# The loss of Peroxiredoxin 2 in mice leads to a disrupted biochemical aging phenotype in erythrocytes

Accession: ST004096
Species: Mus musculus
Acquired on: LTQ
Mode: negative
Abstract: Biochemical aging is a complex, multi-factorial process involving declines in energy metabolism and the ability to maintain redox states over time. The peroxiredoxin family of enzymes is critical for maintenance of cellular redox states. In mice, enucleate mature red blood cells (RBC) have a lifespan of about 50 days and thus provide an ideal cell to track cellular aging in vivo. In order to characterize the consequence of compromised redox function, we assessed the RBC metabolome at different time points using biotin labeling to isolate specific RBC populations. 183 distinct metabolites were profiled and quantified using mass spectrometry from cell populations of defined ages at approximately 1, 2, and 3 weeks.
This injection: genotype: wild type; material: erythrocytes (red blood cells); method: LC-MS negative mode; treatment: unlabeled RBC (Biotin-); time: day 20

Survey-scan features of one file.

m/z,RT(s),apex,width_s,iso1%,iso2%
251.9,296,9.6e3,2,-,-
399.2,296,5.8e3,2,-,-
302.9,296,5.7e3,2,-,-
266.4,296,5.4e3,2,-,-
356.7,296,5.3e3,16,-,-
273.0,296,4.7e3,2,-,-
378.6,296,3.6e3,3,-,-
337.2,296,2.8e3,2,-,-
387.5,296,2.7e3,5,-,-
321.4,296,2.7e3,2,-,-
301.5,296,2.6e3,2,-,-
764.6,296,2.5e3,3,-,-
455.5,296,2.5e3,4,-,-
500.5,296,2.3e3,4,-,-
507.9,296,2.3e3,2,-,-
630.4,296,2.2e3,4,-,-
634.9,296,2.2e3,3,-,-
686.3,296,2.0e3,3,-,-
795.4,296,1.9e3,3,-,-
614.5,296,1.8e3,3,-,-
617.3,296,1.8e3,3,-,-
613.2,296,1.7e3,2,-,-
467.8,296,1.6e3,5,-,-
423.4,296,1.5e3,5,-,-
274.2,296,1.5e3,14,-,-
567.2,296,1.5e3,2,-,-
404.2,296,1.3e3,4,-,-
811.5,296,1.0e3,2,-,-
477.1,296,9.8e2,3,-,-
250.8,297,1.2e4,20,-,-
265.2,297,3.6e3,2,-,-
370.6,297,3.4e3,4,-,-
413.4,297,2.9e3,2,-,-
466.8,297,2.8e3,3,-,-
377.3,297,2.7e3,3,-,-
546.3,297,2.5e3,4,-,-
365.2,297,2.3e3,7,-,-
437.5,297,2.0e3,2,-,-
537.6,297,1.8e3,5,-,-
464.7,297,1.5e3,2,-,-
479.0,297,1.3e3,3,-,-
292.1,297,1.3e3,4,-,-
535.3,297,1.2e3,5,-,-
288.3,297,9.5e2,9,-,-
480.2,297,5.4e3,3,-,-
324.6,297,2.4e3,6,-,-
522.9,297,1.7e3,3,-,-
420.3,297,1.1e3,7,-,-
606.1,297,2.1e3,5,-,-
403.4,297,1.7e3,3,-,-
542.2,297,1.2e3,3,-,-
704.9,297,1.1e3,5,-,-
253.0,298,4.3e3,4,-,-
360.2,298,4.2e3,2,-,-
394.8,298,3.1e3,3,-,-
373.6,298,2.6e3,5,-,-
436.8,298,1.5e3,2,-,-
447.4,298,1.1e3,2,-,-
347.8,298,1.1e3,3,-,-
536.6,298,1.1e3,9,-,-
449.8,298,1.0e3,3,-,-
311.1,298,1.2e4,2,-,-
312.4,298,5.4e3,4,-,-
555.9,298,2.2e3,2,-,-
444.8,298,1.6e3,6,-,-
415.5,298,1.5e3,2,-,-
524.4,298,1.5e3,3,-,-
490.7,298,1.4e3,2,-,-
268.2,298,1.2e3,3,-,-
821.4,298,1.1e3,4,-,-
408.4,298,1.0e3,3,-,-
419.3,299,2.5e3,2,-,-
224.7,299,1.9e3,4,-,-
365.4,299,1.1e3,4,-,-
520.2,299,1.1e3,4,-,-
719.5,299,1.1e3,3,-,-
367.7,299,9.6e2,4,-,-
456.1,299,3.5e3,2,39,-
356.1,299,2.2e3,3,-,-
398.6,299,1.9e3,4,-,-
350.0,299,1.9e3,4,-,-
401.9,299,1.1e3,2,-,-
300.2,299,1.0e3,3,-,-
456.4,300,3.3e3,4,41,-
289.0,300,1.2e3,3,-,-
290.2,300,9.8e2,3,-,-
264.9,300,2.3e3,3,-,-
526.1,300,2.2e3,2,-,-
348.8,300,1.4e3,4,-,-
406.5,300,1.3e3,3,-,-
482.6,300,1.3e3,4,-,-
583.5,300,1.3e3,3,-,-
700.6,300,1.0e3,4,-,-
495.6,300,1.0e3,4,-,-
736.5,300,9.3e2,3,-,-
449.2,301,4.0e3,2,30,-
399.1,301,3.6e3,3,-,-
653.1,301,1.9e3,2,-,-
434.1,301,1.1e3,9,-,-
527.8,301,9.4e2,4,-,-
